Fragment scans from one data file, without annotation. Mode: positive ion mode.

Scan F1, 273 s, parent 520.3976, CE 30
206.1151 (100), 81.0192 (73), 318.2401 (47), 220.1307 (34), 94.0269 (34), 520.3962 (32), 165.1126 (12), 166.0835 (12), 316.0208 (10), 153.0521 (10)

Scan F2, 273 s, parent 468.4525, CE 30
59.0610 (100), 209.1990 (1), 89.0603 (1)

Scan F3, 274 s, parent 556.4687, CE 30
59.0611 (100), 209.2013 (2)

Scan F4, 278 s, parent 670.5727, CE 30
59.0611 (100), 209.2047 (2)

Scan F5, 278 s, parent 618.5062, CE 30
618.5063 (100), 320.2555 (23), 209.1994 (3), 456.6790 (2), 209.2091 (2), 484.9417 (2), 98.8772 (2), 126.8491 (2), 83.0645 (2)

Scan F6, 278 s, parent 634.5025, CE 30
634.5018 (100), 320.2559 (38), 504.3654 (32), 518.3822 (25), 59.0611 (20), 194.1154 (8), 220.1311 (5), 616.4900 (5), 150.0888 (4), 392.2765 (3)

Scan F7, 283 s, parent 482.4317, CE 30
59.0611 (100), 209.2023 (1)

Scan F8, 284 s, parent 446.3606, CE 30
302.2451 (100), 446.3607 (52), 190.1590 (8), 207.1860 (7), 208.1893 (6), 191.1624 (5), 302.2249 (3), 116.9866 (2), 382.3898 (2), 308.9998 (2)

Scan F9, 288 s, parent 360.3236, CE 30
360.3235 (100), 100.9976 (7), 293.9752 (7), 92.9988 (7), 201.2023 (7)

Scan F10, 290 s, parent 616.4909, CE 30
616.4904 (100), 320.2552 (18), 319.2244 (10), 334.2346 (6), 59.0610 (5), 209.2073 (3), 318.2415 (2), 578.8715 (2), 537.1008 (2), 209.1976 (2)

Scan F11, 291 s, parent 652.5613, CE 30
59.0611 (100), 652.5622 (2), 576.4980 (2)

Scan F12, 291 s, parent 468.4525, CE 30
59.0611 (100), 280.2632 (20), 209.2047 (6), 283.1754 (6), 96.1202 (4), 153.9728 (4), 89.0600 (4), 405.8684 (4), 51.0528 (3)

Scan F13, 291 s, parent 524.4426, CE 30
59.0611 (100), 110.8570 (5), 209.2002 (5), 58.0650 (5), 485.7818 (5), 266.0997 (5)

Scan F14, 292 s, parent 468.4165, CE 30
59.0611 (100), 280.2632 (19), 283.1745 (11), 209.2058 (10), 275.8624 (5), 125.1440 (5), 385.4110 (5), 150.1759 (5), 105.8454 (4), 68.9717 (4)

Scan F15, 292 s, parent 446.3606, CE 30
302.2450 (100), 446.3600 (78), 59.0610 (3), 344.8055 (2), 60.0814 (2), 402.0517 (2), 209.8826 (2), 346.6869 (2), 178.9400 (1)

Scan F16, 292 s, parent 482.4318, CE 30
59.0611 (100)

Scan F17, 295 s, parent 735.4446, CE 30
735.4437 (100), 219.1741 (8), 75.1084 (4), 476.4448 (4), 637.1525 (4), 66.0399 (4), 57.9046 (4), 57.9633 (4)

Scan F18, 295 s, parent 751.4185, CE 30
751.4178 (100), 209.2022 (9), 428.1403 (6), 178.8037 (6), 150.9595 (5), 115.8426 (5)

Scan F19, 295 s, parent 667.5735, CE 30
59.0611 (100), 209.2066 (5), 219.1118 (3), 337.8913 (3), 290.1687 (2), 234.8596 (2), 280.3171 (2), 383.7780 (2), 83.8865 (2), 323.7012 (2)

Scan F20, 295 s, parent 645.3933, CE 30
59.0611 (100), 425.8700 (2), 359.0961 (2), 625.8428 (2), 637.5951 (2), 86.0117 (2), 109.9461 (2)

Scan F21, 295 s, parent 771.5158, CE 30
59.0610 (100), 760.9897 (3), 692.2855 (2), 647.3198 (2), 311.8568 (2), 75.9101 (2), 358.8259 (2), 70.9698 (2)

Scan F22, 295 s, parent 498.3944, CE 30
498.3926 (100), 442.3309 (72), 59.0611 (35), 321.7235 (31), 323.8577 (30), 209.8975 (29), 133.1007 (29), 350.7068 (29), 393.0013 (28), 307.8015 (27)

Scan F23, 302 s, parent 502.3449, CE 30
401.2234 (100), 457.2846 (59), 345.1607 (43), 289.0987 (21), 428.8737 (10), 246.9422 (10), 97.0781 (9), 63.9964 (9), 58.9596 (8)

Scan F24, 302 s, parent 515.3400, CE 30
59.0611 (100), 515.3408 (1)

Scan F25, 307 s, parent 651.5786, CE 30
59.0611 (100), 280.2631 (2), 256.2018 (1)

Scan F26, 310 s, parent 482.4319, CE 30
59.0611 (100), 89.0603 (14), 283.1744 (14), 359.1229 (6), 280.2647 (5), 300.6906 (5), 307.0417 (5)

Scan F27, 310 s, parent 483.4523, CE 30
280.2634 (100), 59.0612 (79), 245.2260 (23), 60.9900 (18), 75.0425 (18), 101.9339 (17), 294.8298 (15)

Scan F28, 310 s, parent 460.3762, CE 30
302.2452 (100), 460.3756 (59), 302.2250 (4), 377.8547 (3), 59.0611 (2), 81.0101 (2), 189.8958 (2), 60.9210 (2), 57.9648 (2)

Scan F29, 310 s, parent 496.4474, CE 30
59.0611 (100), 209.2040 (3), 175.8700 (1), 227.0979 (1), 272.7944 (1), 491.4910 (1), 284.1376 (1), 381.2820 (1)

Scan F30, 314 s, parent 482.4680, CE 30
59.0611 (100), 283.1751 (13), 133.0857 (8), 280.2639 (7), 89.0601 (7), 205.8350 (6), 204.2448 (6), 394.7001 (6), 95.1035 (6), 247.7582 (5)

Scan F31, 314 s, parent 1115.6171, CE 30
401.2160 (100), 601.3218 (52), 801.4273 (46), 329.1593 (36), 255.1591 (33), 383.2061 (24), 529.2634 (23), 1001.5275 (18), 729.3674 (16), 328.1882 (14)

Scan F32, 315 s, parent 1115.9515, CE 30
401.2172 (100), 329.1595 (41), 601.3235 (36), 255.1592 (30), 1001.5296 (27), 529.2649 (23), 402.2206 (18), 801.4268 (18), 729.3685 (16), 383.2073 (14)

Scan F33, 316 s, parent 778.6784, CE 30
59.0611 (100), 407.3624 (35), 435.3939 (29), 171.1489 (26), 154.1225 (22), 256.2019 (4), 457.6944 (2), 202.8234 (2), 527.5806 (2), 74.8998 (2)

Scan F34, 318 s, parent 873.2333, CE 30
401.2170 (100), 601.3242 (35), 328.1875 (28), 329.1598 (26), 529.2640 (26), 801.4270 (23), 255.1590 (20), 383.2071 (17), 729.3734 (11), 402.2208 (11)

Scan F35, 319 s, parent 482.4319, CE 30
59.0611 (100), 283.1753 (39), 89.0603 (28), 280.2633 (22), 133.0857 (14), 151.9433 (13), 393.7605 (12), 141.9125 (12), 124.1454 (11), 266.8142 (11)

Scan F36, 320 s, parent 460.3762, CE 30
302.2452 (100), 460.3762 (97), 105.9536 (4), 59.0611 (4), 61.0337 (3), 164.8326 (3), 89.8640 (3), 92.0402 (3), 62.0340 (2), 120.0697 (2)

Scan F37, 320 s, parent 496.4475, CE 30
59.0611 (100), 303.5061 (1), 209.2055 (1), 303.4846 (1)

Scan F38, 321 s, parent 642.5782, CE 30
59.0611 (100), 209.2020 (6), 415.9906 (3), 513.5252 (3), 201.0207 (3), 148.9275 (3), 261.9530 (3), 96.9531 (3)

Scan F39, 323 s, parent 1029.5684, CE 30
401.2172 (100), 601.3223 (50), 801.4283 (42), 215.1281 (42), 255.1586 (38), 529.2648 (32), 329.1594 (32), 1001.5264 (24), 228.1356 (20), 328.1876 (18)

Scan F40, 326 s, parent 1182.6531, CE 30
401.2169 (100), 601.3221 (54), 329.1593 (36), 255.1593 (33), 801.4265 (27), 529.2637 (22), 383.2068 (16), 1001.5319 (14), 729.3699 (14), 402.2200 (13)

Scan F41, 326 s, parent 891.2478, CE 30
401.2171 (100), 601.3199 (46), 329.1588 (45), 255.1592 (25), 801.4254 (21), 529.2639 (20), 428.2397 (18), 328.1880 (16), 729.3690 (15), 606.9962 (13)

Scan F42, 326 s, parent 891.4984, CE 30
401.2166 (100), 601.3222 (51), 329.1588 (32), 255.1590 (27), 328.1879 (21), 402.2203 (20), 801.4237 (19), 311.1487 (16), 383.2065 (13), 529.2621 (12)

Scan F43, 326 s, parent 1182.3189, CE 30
401.2165 (100), 801.4270 (43), 329.1587 (42), 255.1588 (41), 601.3213 (39), 1001.5228 (28), 529.2620 (26), 929.4709 (20), 729.3669 (16), 581.3197 (14)

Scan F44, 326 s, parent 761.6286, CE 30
184.0733 (100), 703.5749 (18), 86.0970 (13), 125.0000 (7), 60.0814 (3), 236.7279 (2), 186.0490 (2), 182.1487 (2), 200.2066 (2), 265.8676 (2)

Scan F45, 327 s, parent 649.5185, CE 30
291.1952 (100), 161.0960 (41), 249.1846 (29), 59.0611 (21), 203.1065 (19), 198.1488 (11), 307.1888 (8), 235.1331 (8), 405.0948 (7), 118.0964 (7)

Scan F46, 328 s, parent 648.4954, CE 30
59.0611 (100), 242.1860 (37), 166.0439 (23), 100.8671 (20), 361.7627 (19), 105.1013 (19), 83.0368 (17), 121.8376 (17)

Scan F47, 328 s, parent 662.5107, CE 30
59.0611 (100)

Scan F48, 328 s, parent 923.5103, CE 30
401.2166 (100), 601.3229 (36), 329.1596 (32), 328.1884 (27), 801.4239 (23), 529.2639 (20), 255.1589 (17), 402.2197 (16), 383.2062 (15), 418.2423 (13)

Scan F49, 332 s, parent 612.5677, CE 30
59.0611 (100), 357.8910 (3), 76.9597 (3), 496.3995 (2), 109.8485 (2)

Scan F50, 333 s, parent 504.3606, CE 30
347.1761 (100), 377.1207 (82), 389.3958 (80), 498.3575 (76), 482.7617 (74), 340.1958 (73), 65.0665 (64)

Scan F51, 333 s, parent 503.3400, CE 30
59.0611 (100), 360.2365 (90), 322.8120 (89), 432.8306 (84), 478.5070 (84), 183.9767 (83), 139.8250 (82), 155.0982 (80), 478.8334 (80), 73.0075 (69)

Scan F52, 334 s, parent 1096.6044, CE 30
401.2172 (100), 601.3237 (50), 801.4300 (38), 329.1599 (37), 1001.5295 (29), 255.1589 (29), 402.2208 (19), 529.2643 (17), 383.2050 (17), 418.2454 (16)

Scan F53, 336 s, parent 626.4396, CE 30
206.1151 (100), 220.1306 (25), 59.0611 (22), 556.5687 (3), 457.6757 (3), 377.9251 (3), 626.4388 (3), 64.9746 (3), 246.2885 (3), 318.2405 (3)

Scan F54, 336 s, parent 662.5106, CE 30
59.0611 (100), 303.4986 (2)

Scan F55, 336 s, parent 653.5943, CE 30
59.0611 (100), 282.2780 (2), 242.1859 (1)

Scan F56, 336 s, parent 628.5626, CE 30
59.0611 (100), 209.2014 (3), 172.0365 (3), 412.6777 (2), 63.0809 (2), 141.9547 (2), 157.8005 (2), 174.7881 (2), 230.0560 (2)

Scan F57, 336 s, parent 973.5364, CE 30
401.2169 (100), 601.3228 (39), 329.1593 (37), 328.1880 (29), 529.2634 (20), 801.4263 (20), 402.2204 (16), 383.2061 (16), 311.1487 (14), 418.2435 (11)

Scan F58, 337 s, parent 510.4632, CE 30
59.0611 (100), 250.7423 (4), 260.0265 (4), 151.0849 (4), 110.8686 (4), 102.9661 (3)

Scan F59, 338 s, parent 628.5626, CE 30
59.0611 (100), 467.3775 (1), 510.2224 (1), 241.0429 (1), 91.9309 (1), 157.8406 (1), 129.1568 (1), 516.7382 (1), 112.8542 (1), 127.9613 (1)

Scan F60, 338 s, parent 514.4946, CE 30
59.0611 (100), 68.9706 (6), 352.3841 (5), 316.2754 (5), 171.9649 (5), 65.9439 (5), 434.8884 (4), 183.9917 (4), 64.9005 (4), 100.9546 (4)

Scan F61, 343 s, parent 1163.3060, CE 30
401.2167 (100), 801.4266 (41), 601.3209 (40), 329.1591 (32), 255.1595 (30), 529.2647 (28), 1001.5355 (27), 511.2531 (20), 729.3659 (19), 383.2055 (19)

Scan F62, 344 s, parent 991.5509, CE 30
401.2169 (100), 601.3220 (41), 329.1590 (41), 801.4264 (23), 529.2654 (21), 311.1489 (18), 383.2066 (15), 402.2202 (14), 729.3683 (14), 328.1875 (13)

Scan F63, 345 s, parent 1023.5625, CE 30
401.2170 (100), 601.3224 (43), 329.1596 (33), 801.4257 (27), 529.2653 (23), 328.1880 (19), 1001.5389 (17), 402.2211 (16), 383.2066 (14), 311.1483 (13)

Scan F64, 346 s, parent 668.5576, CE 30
59.0611 (100), 582.1101 (1), 241.1836 (1)

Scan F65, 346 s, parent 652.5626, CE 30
59.0611 (100), 300.2021 (1), 648.9861 (1), 259.0185 (1), 320.7435 (1), 572.0745 (1), 280.9211 (1)

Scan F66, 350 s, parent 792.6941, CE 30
59.0611 (100), 421.3782 (61), 157.1335 (28), 140.1070 (16), 154.1224 (5), 209.2016 (4), 171.1490 (4), 256.2018 (3), 421.3455 (3), 435.3939 (3)

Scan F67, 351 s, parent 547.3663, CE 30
59.0611 (100), 209.2008 (8), 265.9948 (4), 419.8342 (4), 241.8184 (4), 224.9624 (4), 226.9524 (4), 150.1208 (4), 214.2202 (4), 105.0360 (4)

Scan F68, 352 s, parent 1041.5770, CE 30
401.2170 (100), 601.3224 (56), 329.1595 (43), 801.4259 (31), 529.2643 (28), 1001.5258 (25), 729.3679 (20), 328.1878 (19), 383.2058 (17), 802.4278 (15)

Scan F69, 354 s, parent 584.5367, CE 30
59.0611 (100), 209.2088 (5), 89.0603 (3), 318.8374 (3), 90.9750 (3), 355.2277 (3), 247.7936 (2), 346.1667 (2), 432.7241 (2), 509.6060 (2)

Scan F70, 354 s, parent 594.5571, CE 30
59.0611 (100)

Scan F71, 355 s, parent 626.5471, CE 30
59.0611 (100), 119.0856 (4), 333.7437 (3), 214.2159 (3), 179.1566 (3), 196.2132 (3), 590.5327 (3), 274.8244 (2), 90.9942 (2), 269.0858 (2)

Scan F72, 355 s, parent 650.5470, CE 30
59.0611 (100), 67.9118 (2), 246.9288 (2), 566.8450 (2), 203.7571 (2), 376.3668 (2), 324.2964 (2)

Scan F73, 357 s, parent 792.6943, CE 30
59.0611 (100), 421.3786 (63), 157.1336 (33), 140.1071 (18), 154.1224 (14), 435.3943 (11), 171.1491 (10), 95.0860 (4), 418.3618 (3), 782.6390 (3)

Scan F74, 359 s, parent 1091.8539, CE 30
401.2167 (100), 601.3221 (39), 329.1592 (34), 801.4260 (22), 529.2636 (21), 1001.5349 (15), 383.2063 (15), 729.3698 (14), 602.3238 (14), 328.1886 (13)

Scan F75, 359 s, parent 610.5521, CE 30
59.0611 (100)

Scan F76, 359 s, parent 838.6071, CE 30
184.0732 (100), 780.5546 (30), 86.0970 (19), 124.9999 (7), 60.0814 (4), 548.6324 (4), 129.9995 (3), 543.6265 (3), 449.4186 (3), 622.7777 (3)

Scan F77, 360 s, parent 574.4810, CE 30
574.4809 (100), 59.0611 (14), 292.2252 (12), 458.3600 (8), 320.2562 (6), 570.6582 (4), 521.2589 (4), 556.2079 (4), 371.7072 (4), 507.8572 (3)

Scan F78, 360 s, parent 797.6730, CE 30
59.0611 (100), 256.2016 (7), 280.2635 (4), 435.7715 (3), 389.7263 (2), 383.3519 (2), 91.1046 (2), 188.9301 (2), 327.1384 (2)

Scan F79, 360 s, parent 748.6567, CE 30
154.1227 (100), 435.3943 (81), 171.1492 (69), 109.1015 (9), 56.0503 (5), 418.3666 (3), 137.0962 (3), 69.0705 (3), 95.0862 (2), 209.1998 (2)

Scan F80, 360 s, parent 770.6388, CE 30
220.1307 (100), 332.2556 (37), 473.3709 (35), 194.1152 (19), 770.6362 (17), 307.2350 (10), 81.0190 (8), 461.3703 (8), 318.2400 (7), 293.2197 (6)

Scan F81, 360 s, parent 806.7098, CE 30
59.0611 (100), 435.3943 (73), 154.1227 (29), 171.1492 (25), 256.2020 (4), 109.1015 (2), 806.7072 (2), 418.3676 (1), 435.4216 (1)

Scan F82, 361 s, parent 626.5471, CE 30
59.0611 (100), 209.2062 (6), 338.9898 (3), 154.9252 (2), 146.1722 (2), 64.0796 (2), 157.1924 (2), 81.0199 (2), 70.9133 (2), 149.8783 (2)

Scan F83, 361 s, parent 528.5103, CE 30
59.0611 (100), 370.7303 (9), 191.9803 (9), 86.0872 (8), 329.6666 (8), 133.8368 (7), 357.9596 (7)

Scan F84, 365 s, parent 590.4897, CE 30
59.0611 (100), 555.2101 (5), 472.8703 (1), 209.2040 (1), 327.3839 (1), 228.0001 (1), 377.6987 (1), 300.3600 (1), 91.1096 (1), 268.2988 (1)

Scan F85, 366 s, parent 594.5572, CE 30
59.0611 (100), 518.4876 (2), 453.7462 (2), 430.0851 (2), 207.9967 (2), 156.9545 (2), 354.6634 (2), 94.8575 (2), 215.2165 (2)

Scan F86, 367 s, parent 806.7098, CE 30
59.0611 (100), 435.3943 (90), 154.1227 (30), 171.1492 (26), 242.1863 (3), 806.7034 (2), 109.1016 (1), 418.3669 (1), 256.2024 (1), 108.8465 (1)

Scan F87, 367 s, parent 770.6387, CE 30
206.1153 (100), 473.3718 (23), 332.2554 (21), 220.1311 (15), 194.1155 (12), 770.6387 (11), 191.1155 (4), 293.2208 (3), 318.2406 (3), 210.1105 (2)

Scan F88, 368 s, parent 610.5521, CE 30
59.0611 (100)

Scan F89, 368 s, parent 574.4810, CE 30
574.4807 (100), 59.0611 (22), 292.2246 (11), 320.2560 (10), 521.2611 (4), 102.1284 (3), 510.0482 (2), 539.2695 (2), 460.9039 (2), 369.9861 (2)

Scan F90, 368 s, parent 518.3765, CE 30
361.1927 (100), 473.3180 (92), 305.1302 (51), 417.2556 (45), 249.0677 (31), 59.0612 (15), 57.0706 (10), 518.3744 (7), 280.2637 (4), 465.1962 (4)

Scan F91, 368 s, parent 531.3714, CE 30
59.0611 (100), 209.2021 (1)

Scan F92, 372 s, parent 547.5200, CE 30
210.1854 (100), 547.5199 (26), 227.2118 (22), 88.1125 (17), 530.4937 (8), 59.0612 (8), 57.9236 (5), 491.8792 (5), 95.0861 (4), 81.0706 (4)

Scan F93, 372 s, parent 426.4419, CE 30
59.0611 (100), 275.7739 (2), 116.8896 (2), 331.3565 (2), 195.0639 (2), 107.8838 (2), 57.9735 (2)

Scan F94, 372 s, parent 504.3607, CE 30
347.1766 (100), 235.0517 (79), 291.1135 (77), 504.3583 (71), 459.3011 (51), 403.2391 (43), 57.0707 (25), 68.9748 (25), 211.1560 (24), 93.0116 (22)

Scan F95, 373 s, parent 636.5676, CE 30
59.0611 (100), 193.9377 (3), 188.2345 (3), 154.1229 (3), 562.9379 (2), 339.8068 (2), 66.9221 (2), 80.0802 (2), 92.9115 (2)

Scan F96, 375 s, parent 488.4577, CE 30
59.0611 (100), 303.4861 (18), 303.5078 (12), 160.7813 (5), 95.4566 (5), 144.9781 (4), 56.5292 (4), 179.7265 (4), 106.7430 (4), 406.2678 (4)

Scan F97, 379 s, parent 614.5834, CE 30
59.0611 (100), 89.0601 (3), 133.0859 (2), 301.0873 (2), 86.0678 (2), 209.7989 (2), 442.6660 (2), 102.9515 (2), 73.9495 (2), 72.9862 (2)

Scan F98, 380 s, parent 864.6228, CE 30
184.0733 (100), 806.5704 (34), 86.0970 (15), 124.9999 (7), 416.1029 (2), 217.8237 (2), 628.0013 (2), 155.0875 (2), 718.2977 (2), 317.0280 (2)

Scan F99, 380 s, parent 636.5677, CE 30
59.0611 (100)

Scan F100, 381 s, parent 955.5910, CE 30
955.5905 (100), 219.1748 (8), 301.1769 (4), 369.2044 (4), 138.1004 (3), 864.1367 (3), 636.1833 (3), 353.7831 (3), 577.1274 (3), 929.3281 (3)
